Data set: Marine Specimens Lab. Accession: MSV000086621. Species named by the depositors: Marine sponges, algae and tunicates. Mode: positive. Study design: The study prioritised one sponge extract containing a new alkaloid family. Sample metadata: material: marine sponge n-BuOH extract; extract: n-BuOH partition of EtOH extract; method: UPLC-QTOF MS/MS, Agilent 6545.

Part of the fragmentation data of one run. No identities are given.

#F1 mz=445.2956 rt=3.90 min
strong (>30%): 138.985 137.081 122.992
medium (5-30%): 429.210 301.158 210.031 149.047 135.995 124.972 123.995 121.052 109.985 95.036 81.026

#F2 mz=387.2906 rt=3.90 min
strong (>30%): 159.065 157.049 133.050 121.051 109.052 95.038 93.023 83.002 79.007 69.029 60.986
medium (5-30%): 370.216 117.026 91.007

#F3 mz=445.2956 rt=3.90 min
strong (>30%): 138.985 122.991
medium (5-30%): 359.204 345.231 341.136 303.176 301.154 219.078 175.091 135.066 119.033 109.997 55.017

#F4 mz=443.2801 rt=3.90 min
strong (>30%): 138.984 122.992
medium (5-30%): 301.160 299.142 205.065 174.048 167.012 139.985 123.995 109.982 93.989
weak (<5%): 326.168 210.023 169.007

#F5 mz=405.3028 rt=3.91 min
strong (>30%): 133.050 121.050 108.040 107.037 105.021 95.036 93.022 91.006 81.026 79.011
medium (5-30%): 177.108 135.063 119.033 109.048

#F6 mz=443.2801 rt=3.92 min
strong (>30%): 123.042
medium (5-30%): 359.039 301.214 300.203 299.196 295.153 199.104 188.111 174.102 173.091 139.036 124.042 57.072 55.017

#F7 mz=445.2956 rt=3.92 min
strong (>30%): 301.214 123.041
medium (5-30%): 303.222 302.215 300.197 283.194 258.191 172.091 140.038 139.036 124.042 111.079 110.032 81.070

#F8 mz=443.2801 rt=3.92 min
strong (>30%): 301.211 139.036 123.040
medium (5-30%): 443.280 303.224 300.205 299.200 245.181 205.118 152.058 123.116 110.031 105.072 104.107

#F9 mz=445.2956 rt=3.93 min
strong (>30%): 139.034 123.041
medium (5-30%): 401.329 351.148 301.212 295.151 276.174 248.178 247.166 165.089 161.087 151.074 121.064 119.082

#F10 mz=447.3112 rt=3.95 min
strong (>30%): 303.231 139.035 123.040
medium (5-30%): 359.252 304.231 277.201 177.124 124.043 107.045 105.068 89.057 86.093 55.053
weak (<5%): 345.232

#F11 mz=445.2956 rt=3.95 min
strong (>30%): 303.229 139.035 123.041
medium (5-30%): 345.242 304.230 302.215 301.212 205.123 159.115 140.038 95.084 94.040 67.053 62.980

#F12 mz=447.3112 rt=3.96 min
strong (>30%): 123.041
medium (5-30%): 303.232 159.115 139.036 136.121 95.088 79.053 57.071
weak (<5%): 407.239 205.124 138.033

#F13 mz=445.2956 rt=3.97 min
strong (>30%): 301.212 139.036 123.043
medium (5-30%): 445.295 315.236 303.229 302.220 302.177 283.206 205.122 124.045 105.073 79.014 67.053

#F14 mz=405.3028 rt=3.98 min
strong (>30%): 161.080 149.080 149.044 133.051 121.050 119.035 107.037 105.022 95.037 93.022 91.007 81.024 69.027 55.014

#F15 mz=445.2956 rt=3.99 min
strong (>30%): 301.157 122.991
medium (5-30%): 325.159 302.169 232.130 139.989 138.986 132.002 124.990 106.025 97.020 95.038

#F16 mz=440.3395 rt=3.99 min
strong (>30%): 149.080 133.049 119.039 111.029 109.052 107.036 105.022 95.037 93.022 81.025 79.009 67.013
medium (5-30%): 189.109 69.026

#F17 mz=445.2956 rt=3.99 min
strong (>30%): 301.162 138.984 122.990
medium (5-30%): 357.184 325.158 316.178 302.164 293.106 211.038 205.065 123.990 121.047 121.012 108.973

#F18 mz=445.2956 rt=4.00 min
strong (>30%): 301.158 138.986 123.998 122.989 109.985 98.995
medium (5-30%): 325.168 306.130 302.156 287.142 205.067 175.055 124.021 93.988

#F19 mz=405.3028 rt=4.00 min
strong (>30%): 161.081 149.079 147.064 133.048 121.051 119.034 111.029 107.036 105.023 95.038 93.022 79.010 69.026 67.010

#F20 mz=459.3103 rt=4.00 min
strong (>30%): 329.189 158.842 137.977 124.971 122.989 120.917 95.037 81.024 69.026 57.030 56.993
medium (5-30%): 416.268 66.970 54.976

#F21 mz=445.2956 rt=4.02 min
strong (>30%): 303.229 301.212 289.180 139.036 123.042
medium (5-30%): 346.241 290.186 233.156 205.120 200.078 140.142 121.061 109.100 67.053

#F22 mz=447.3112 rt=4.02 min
strong (>30%): 303.227 139.039 123.044 108.053
medium (5-30%): 360.253 317.254 304.232 180.163 161.092 149.093 121.063 95.085 94.033 55.053

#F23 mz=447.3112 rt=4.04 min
strong (>30%): 139.037 123.043
medium (5-30%): 345.240 315.099 304.233 303.234 247.167 146.110 140.038 124.047 109.026 95.088 79.014 57.070

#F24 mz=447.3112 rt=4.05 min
strong (>30%): 303.229 139.038 123.043
medium (5-30%): 447.307 346.238 345.235 317.242 304.236 303.290 247.176 205.121 205.081 121.065 95.089

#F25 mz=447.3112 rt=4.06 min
strong (>30%): 303.226 209.071 195.069 139.035 123.042
medium (5-30%): 447.317 302.330 205.130 205.114 139.180 139.090 135.061 105.068 67.056

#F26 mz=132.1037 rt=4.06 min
strong (>30%): 58.066
medium (5-30%): 105.069 91.052 65.037 59.071 51.022

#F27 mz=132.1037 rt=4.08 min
strong (>30%): 58.023
medium (5-30%): 91.008 76.992 59.028
weak (<5%): 55.013

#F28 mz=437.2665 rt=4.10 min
strong (>30%): 103.013
medium (5-30%): 147.001 118.001 62.981
weak (<5%): 116.996

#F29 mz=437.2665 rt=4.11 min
strong (>30%): 147.003 118.001 103.014
medium (5-30%): 111.080 62.982
weak (<5%): 116.995 104.018

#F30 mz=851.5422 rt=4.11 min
strong (>30%): 437.264 214.020 147.003 140.990 119.010 118.001 103.014
medium (5-30%): 517.289 463.202 459.244 438.267 341.243 199.033 175.034

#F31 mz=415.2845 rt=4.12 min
strong (>30%): 122.993
medium (5-30%): 327.181 179.014 131.027 124.969 123.994 119.032 96.039 95.035 93.984 79.013 69.027 62.941 57.027

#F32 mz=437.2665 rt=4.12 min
strong (>30%): 117.950 102.965
medium (5-30%): 183.060 147.949 146.970 146.948 118.961 111.033 105.022 98.996 95.042 69.025 62.942 55.013

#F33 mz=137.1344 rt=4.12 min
strong (>30%): 93.025 93.013 81.025 79.008 76.995 67.011 64.995 55.014 52.999
medium (5-30%): 92.009 91.006 80.013 78.995 51.991

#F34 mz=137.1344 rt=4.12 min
strong (>30%): 94.015 76.993 67.012 64.994 55.013 53.000 51.990
medium (5-30%): 105.975 92.001 91.007 80.001 79.006 77.998 66.994

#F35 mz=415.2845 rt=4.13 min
strong (>30%): 179.010 124.971 123.994 122.988 109.051 57.029
medium (5-30%): 387.115 297.970 259.160 181.000 95.036 92.985 91.010 68.989

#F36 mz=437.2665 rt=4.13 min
strong (>30%): 117.999 103.013
medium (5-30%): 147.003 62.981
weak (<5%): 171.113 148.006 116.992 104.015

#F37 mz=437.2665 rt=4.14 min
strong (>30%): 118.000 103.013
medium (5-30%): 437.261 147.004 116.991 93.070 89.968 62.981
weak (<5%): 119.003

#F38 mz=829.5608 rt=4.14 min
strong (>30%): 437.263 147.002 119.007 118.000
medium (5-30%): 438.268 116.992 103.013 62.981
weak (<5%): 341.243 148.007

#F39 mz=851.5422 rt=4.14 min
strong (>30%): 517.289 437.264 214.018 147.003 119.008 118.000
medium (5-30%): 518.287 459.245 438.269 393.270 341.243 199.031 140.989 103.012

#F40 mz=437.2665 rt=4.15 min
strong (>30%): 118.001 103.014
medium (5-30%): 147.003 62.983
weak (<5%): 119.009

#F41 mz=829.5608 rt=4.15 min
strong (>30%): 437.264 147.004 119.009 118.001
medium (5-30%): 439.270 438.266 341.244 103.014
weak (<5%): 62.981

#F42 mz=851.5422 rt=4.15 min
strong (>30%): 437.263 214.020 147.003 119.008 118.001
medium (5-30%): 518.294 517.284 459.242 438.266 341.247 243.020 199.032 140.992 103.013

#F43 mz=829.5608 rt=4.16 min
strong (>30%): 437.264 147.002 119.007 117.999
medium (5-30%): 438.264 218.050 116.991 103.013

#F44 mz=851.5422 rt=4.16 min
strong (>30%): 517.286 437.262 214.018 199.032 147.001 119.007 117.998
medium (5-30%): 518.289 438.264 393.272 243.021 215.023 140.990 103.013

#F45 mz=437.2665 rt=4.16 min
strong (>30%): 117.999 103.013
medium (5-30%): 147.003 123.043 62.983
weak (<5%): 119.009

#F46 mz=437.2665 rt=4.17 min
strong (>30%): 147.004 103.014
medium (5-30%): 118.001 116.993 104.021 98.983 62.987
weak (<5%): 97.064 89.970

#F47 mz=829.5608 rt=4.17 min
strong (>30%): 437.266 147.004 119.009 118.002
medium (5-30%): 439.270 438.269 341.247 103.015
weak (<5%): 393.276 62.982

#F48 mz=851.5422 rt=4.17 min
strong (>30%): 517.284 437.268 214.019 147.004 119.009 118.001
medium (5-30%): 438.266 341.250 243.021 199.035 198.028 140.991 103.015 62.983

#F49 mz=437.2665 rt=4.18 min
strong (>30%): 117.999 103.012
medium (5-30%): 159.116 148.009 147.003 121.069 119.006 93.069 67.053 62.983
weak (<5%): 437.267 225.946 104.018 55.053

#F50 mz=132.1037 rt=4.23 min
strong (>30%): 58.065
medium (5-30%): 87.926 77.038 65.038 59.069
weak (<5%): 79.051 56.047

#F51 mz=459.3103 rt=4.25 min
strong (>30%): 331.187 245.149 235.220 227.082 195.113 194.088 159.115 146.056 140.073 139.071 124.120 106.064 81.069 57.073

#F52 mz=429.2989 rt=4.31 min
strong (>30%): 136.049 89.058 69.070 64.977
medium (5-30%): 417.249 415.161 328.262 199.073 151.071 144.044 140.034 126.025

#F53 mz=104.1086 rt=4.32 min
strong (>30%): 74.921 58.065 51.022
medium (5-30%): 92.052 91.057 88.936 77.038 62.015 61.080 52.029 50.013

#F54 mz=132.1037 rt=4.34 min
strong (>30%): 58.064
medium (5-30%): 104.057 91.052 77.037
weak (<5%): 79.056 55.056

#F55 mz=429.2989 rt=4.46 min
strong (>30%): 207.096 139.036 123.044 105.068
medium (5-30%): 205.123 193.109 165.128 135.079 133.087 111.035 98.093 89.058 70.062 64.977

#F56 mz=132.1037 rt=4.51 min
strong (>30%): 58.065
medium (5-30%): 117.059 92.052 91.053 77.038 66.040 59.075 59.069

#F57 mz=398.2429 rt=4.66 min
strong (>30%): 398.241 81.070
medium (5-30%): 383.216 352.267 171.116 153.072 152.067 126.974 107.085 95.055 73.028 65.036
weak (<5%): 198.114 99.044

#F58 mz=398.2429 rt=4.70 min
strong (>30%): 398.239
medium (5-30%): 385.244 353.230 325.161 202.094 157.146 121.064 114.106 113.023 109.103 95.050 91.060 69.068
weak (<5%): 382.399

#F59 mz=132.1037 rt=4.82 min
strong (>30%): 58.064
medium (5-30%): 77.038 73.027 67.054 66.031 62.925 53.037 52.029
weak (<5%): 92.045 51.021

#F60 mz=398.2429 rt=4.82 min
strong (>30%): 398.237
medium (5-30%): 382.215 269.775 169.097 158.115 137.063 91.052 73.027
weak (<5%): 297.187

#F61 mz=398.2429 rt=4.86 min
strong (>30%): 398.241
medium (5-30%): 135.090 86.095 73.024
weak (<5%): 382.204 282.019 120.053

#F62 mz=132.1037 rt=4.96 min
strong (>30%): 58.066
medium (5-30%): 115.052 100.942 91.055 60.079 59.070 51.021

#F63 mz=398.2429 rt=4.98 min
strong (>30%): 398.239
medium (5-30%): 313.170 201.169 177.127 135.080 111.121 91.051 83.089 55.054
weak (<5%): 245.171 202.849

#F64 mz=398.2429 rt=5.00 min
strong (>30%): 398.245
medium (5-30%): 382.210 339.132 295.183 145.101 144.078 95.045 91.053 67.019
weak (<5%): 71.059

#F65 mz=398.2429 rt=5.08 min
strong (>30%): 398.239 91.053
medium (5-30%): 383.223 210.075 122.056 95.047 93.067 83.046 73.024
weak (<5%): 369.079 313.170 95.081

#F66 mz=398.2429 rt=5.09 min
strong (>30%): 398.244
medium (5-30%): 383.216 382.208 340.162 313.176 121.064 109.100 90.978 73.031

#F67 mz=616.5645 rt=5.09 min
strong (>30%): 616.569 377.256 376.251 242.278
medium (5-30%): 599.558 546.494 506.326 496.409 304.257 243.275 165.050 161.018 121.063 102.133

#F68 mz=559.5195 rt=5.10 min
strong (>30%): 559.515
medium (5-30%): 457.284 177.145 140.065
weak (<5%): 541.349 531.485 515.322 250.244 115.090

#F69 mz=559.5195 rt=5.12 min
strong (>30%): 559.517
medium (5-30%): 515.321
weak (<5%): 556.597 192.119 185.097 121.104

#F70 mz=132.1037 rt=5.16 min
strong (>30%): 58.064
medium (5-30%): 115.060 89.038 64.924 59.072

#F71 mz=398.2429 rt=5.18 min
strong (>30%): 398.240
medium (5-30%): 353.234 315.187 315.168 295.183 287.193 185.135 180.957 90.978
weak (<5%): 129.986

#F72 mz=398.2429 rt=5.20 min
strong (>30%): 398.242
medium (5-30%): 313.175 162.124 121.102 69.068
weak (<5%): 313.267 310.176 160.118 90.977

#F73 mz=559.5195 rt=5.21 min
strong (>30%): 559.516
medium (5-30%): 508.844 347.174 223.016 219.123 81.069 59.059
weak (<5%): 556.466 524.373 516.328 300.118 150.086 139.070 123.119

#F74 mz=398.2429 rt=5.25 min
strong (>30%): 398.239
medium (5-30%): 295.182 237.159 129.987 91.055 87.040 53.003

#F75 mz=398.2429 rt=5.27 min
strong (>30%): 398.241
medium (5-30%): 355.292 259.209 219.158 195.992 179.108 122.096 85.994
weak (<5%): 347.845 262.180 67.011

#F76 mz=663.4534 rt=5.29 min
strong (>30%): 496.267 495.263 439.201 57.070
medium (5-30%): 607.386 552.324 551.324 497.272 440.206 383.138
weak (<5%): 327.077

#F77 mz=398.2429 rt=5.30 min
strong (>30%): 398.242
medium (5-30%): 298.014 294.123 189.126 135.080 118.062 91.053
weak (<5%): 383.223 315.389 205.122

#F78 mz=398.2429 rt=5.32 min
strong (>30%): 398.238
medium (5-30%): 382.203 161.098 144.090 105.070 91.052

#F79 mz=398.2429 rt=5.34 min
strong (>30%): 398.247
medium (5-30%): 387.238 313.177 298.212 223.059 173.130 153.050 99.044 91.054

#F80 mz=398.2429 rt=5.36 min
strong (>30%): 398.241
medium (5-30%): 313.177 286.255 107.082 106.067 95.045 91.052 73.028
weak (<5%): 330.086 135.113

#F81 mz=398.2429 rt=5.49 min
strong (>30%): 398.238
medium (5-30%): 85.026
weak (<5%): 382.202

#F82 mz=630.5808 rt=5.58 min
strong (>30%): 630.575
medium (5-30%): 587.532 389.357 302.180 267.096 242.281 204.083 164.077 140.141 67.017 59.051 57.033
weak (<5%): 502.186 338.112

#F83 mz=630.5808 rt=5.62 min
strong (>30%): 630.576
medium (5-30%): 617.074 604.456 431.208 354.336 294.281 240.262 90.976 81.066
weak (<5%): 553.508 390.287 359.325 121.097 109.101

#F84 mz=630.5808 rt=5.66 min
strong (>30%): 630.578
medium (5-30%): 486.302 367.255 361.284 360.118 283.159 252.264 252.192 242.282 182.968 154.083 90.973 62.979 57.072

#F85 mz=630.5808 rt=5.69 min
strong (>30%): 630.580
medium (5-30%): 586.544 586.396 543.357 489.276 475.306 429.325 331.268 93.070
weak (<5%): 503.406 298.268 175.148 64.978

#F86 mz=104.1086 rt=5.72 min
strong (>30%): 58.064
medium (5-30%): 88.937 74.919 56.049

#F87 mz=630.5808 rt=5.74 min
strong (>30%): 586.532 586.385 585.402 400.145 307.153 252.263 247.060 240.139 187.097 162.127 130.083 107.965 57.070
medium (5-30%): 591.369

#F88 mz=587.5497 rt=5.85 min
strong (>30%): 587.546 250.254 60.046
medium (5-30%): 565.374 553.611 487.366 280.194 264.266 252.267 238.252 211.031 194.115 107.086 83.082

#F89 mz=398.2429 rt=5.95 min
strong (>30%): 398.240
medium (5-30%): 353.219 313.189 311.184 96.042 91.054
weak (<5%): 129.988 121.012

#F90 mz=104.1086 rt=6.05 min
strong (>30%): 74.921 58.065
medium (5-30%): 59.069 57.057 52.032

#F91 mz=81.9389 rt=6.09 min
strong (>30%): 55.934
medium (5-30%): 56.941
weak (<5%): 65.936
